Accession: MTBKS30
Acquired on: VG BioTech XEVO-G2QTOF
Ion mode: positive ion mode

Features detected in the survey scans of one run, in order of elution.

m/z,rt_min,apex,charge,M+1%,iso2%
159.963,14.49,3.7e2,-,-,-
96.959,14.49,1.9e2,-,-,-
96.961,14.52,2.4e2,-,-,-
184.986,14.52,2.3e2,-,-,-
159.969,14.52,3.1e2,-,-,-
97.966,14.52,2.0e2,-,-,-
130.008,14.52,1.6e2,-,-,-
147.931,14.52,1.6e2,-,-,-
164.944,14.52,1.4e2,-,-,-
182.958,14.52,1.4e2,-,-,-
149.931,14.52,1.2e2,-,-,-
146.936,14.54,2.2e2,-,-,-
107.951,14.56,3.3e2,-,-,-
117.938,14.56,1.3e2,-,-,-
145.932,14.56,2.5e2,-,-,-
158.003,14.57,2.1e2,-,-,-
195.993,14.57,1.2e2,-,-,-
130.002,14.57,1.7e2,-,-,-
89.940,14.57,1.3e2,-,-,-
187.961,14.58,1.7e2,-,-,-
131.969,14.58,1.4e2,-,-,-
154.965,14.58,1.4e2,-,-,-
145.930,14.60,3.4e2,-,-,-
169.974,14.60,1.5e2,-,-,-
159.966,14.61,3.9e2,-,-,-
136.953,14.61,1.8e2,-,-,-
201.956,14.62,1.2e2,-,-,-
153.129,14.63,1.2e2,-,-,-
145.957,14.64,1.5e2,-,-,-
139.962,14.67,3.3e2,-,-,-
156.969,14.67,2.3e2,-,-,-
106.992,14.67,1.6e2,-,-,-
117.934,14.67,4.2e2,-,-,-
107.950,14.67,2.6e2,-,-,-
142.957,14.67,1.6e2,-,-,-
182.960,14.68,1.7e2,-,-,-
182.985,14.68,4.2e2,-,-,-
161.969,14.68,1.7e2,-,-,-
158.008,14.69,1.2e2,-,-,-
159.970,14.69,3.1e2,-,-,-
